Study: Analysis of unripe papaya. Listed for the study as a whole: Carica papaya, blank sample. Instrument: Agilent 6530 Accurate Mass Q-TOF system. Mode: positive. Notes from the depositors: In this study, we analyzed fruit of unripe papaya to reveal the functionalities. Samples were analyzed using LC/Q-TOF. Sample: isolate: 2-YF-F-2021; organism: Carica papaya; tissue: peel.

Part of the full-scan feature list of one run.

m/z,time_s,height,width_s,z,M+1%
528.406,2488,1.4e3,2,-,-
616.462,2489,1.3e3,12,-,-
694.142,2490,2.1e3,9,-,-
368.424,2490,2.6e3,24,-,-
270.315,2490,1.2e3,7,-,-
748.038,2491,1.6e3,8,-,-
274.272,2491,2.0e3,12,-,-
408.308,2491,1.8e3,4,-,-
413.267,2491,1.4e3,13,-,-
163.074,2492,1.4e3,13,-,-
246.242,2492,1.3e3,11,-,-
158.963,2493,1.3e3,4,-,-
427.377,2493,2.0e3,22,-,-
103.956,2493,1.7e3,17,-,-
215.125,2494,2.1e3,20,-,-
332.331,2494,3.0e3,17,1,37
239.128,2494,1.3e3,6,-,-
402.358,2495,1.5e3,14,-,-
413.265,2495,1.3e3,3,-,-
396.331,2496,1.9e3,45,-,-
528.411,2496,1.7e3,55,-,-
424.281,2496,1.3e3,4,-,-
144.981,2496,1.2e3,10,-,-
285.334,2497,3.0e3,9,-,-
314.284,2498,2.3e3,8,-,-
98.061,2498,1.6e3,4,-,-
391.285,2498,1.8e3,22,-,-
368.426,2500,2.3e3,1,-,-
158.964,2500,1.3e3,16,-,-
338.338,2501,1.4e3,2,-,-
185.103,2501,1.4e3,4,-,-
368.424,2501,2.1e3,8,-,-
572.436,2502,1.9e3,29,-,-
215.125,2502,1.7e3,9,-,-
484.385,2502,1.7e3,8,-,-
239.128,2503,1.6e3,7,-,-
228.195,2503,1.3e3,8,-,-
391.284,2503,1.7e3,25,-,-
185.099,2503,1.5e3,4,-,-
246.240,2504,1.3e3,7,-,-
158.081,2507,1.5e3,11,-,-
185.102,2508,1.6e3,2,-,-
924.015,2508,2.5e3,21,-,-
102.086,2508,1.8e3,3,-,-
239.127,2508,1.5e3,4,-,-
368.421,2508,1.4e3,7,-,-
185.097,2509,1.7e3,2,-,-
694.140,2509,2.2e3,12,-,-
408.308,2509,2.0e3,16,-,-
484.383,2510,1.6e3,22,-,-
440.358,2510,2.1e3,19,-,-
338.341,2510,1.8e3,15,-,-
572.435,2510,1.3e3,21,-,-
748.037,2511,1.8e3,21,-,-
239.129,2512,1.8e3,6,-,-
137.963,2512,1.2e3,6,-,-
98.060,2512,2.0e3,19,-,-
274.273,2513,1.6e3,4,-,-
193.143,2515,1.2e3,6,-,-
368.421,2515,1.6e3,5,-,-
158.964,2515,1.5e3,12,-,-
408.307,2516,2.0e3,21,-,-
274.271,2516,1.7e3,1,-,-
218.210,2516,1.5e3,13,-,-
138.971,2516,1.5e3,12,-,-
424.282,2516,1.2e3,4,-,-
475.353,2517,2.3e3,14,-,-
185.096,2518,1.9e3,1,-,-
238.180,2518,2.0e3,17,-,-
239.129,2519,2.1e3,8,-,-
427.373,2519,1.5e3,3,-,-
274.272,2520,1.3e3,2,-,-
427.375,2523,1.5e3,6,-,-
408.311,2524,1.6e3,6,-,-
441.339,2524,1.2e3,11,-,-
114.091,2525,1.5e3,27,-,-
163.130,2527,1.5e3,11,-,-
338.341,2527,1.7e3,10,-,-
141.950,2527,1.5e3,2,-,-
748.030,2527,1.3e3,3,-,-
383.330,2528,2.2e3,20,-,-
141.946,2528,1.3e3,3,-,-
238.183,2529,1.4e3,3,-,-
141.950,2529,1.3e3,1,-,-
228.195,2530,1.8e3,23,-,-
239.128,2530,2.5e3,20,-,-
238.178,2531,1.2e3,4,-,-
391.283,2531,1.4e3,11,-,-
158.081,2531,2.2e3,21,-,-
427.377,2533,1.5e3,8,-,-
185.094,2534,2.5e3,16,-,-
354.929,2534,1.5e3,4,-,-
163.075,2534,2.4e3,24,-,-
408.307,2535,1.6e3,16,-,-
224.989,2536,1.6e3,21,-,-
141.951,2536,1.4e3,3,-,-
228.198,2536,1.3e3,5,-,-
274.271,2537,1.8e3,5,-,-
748.038,2538,1.3e3,8,-,-
694.146,2538,1.7e3,3,-,-
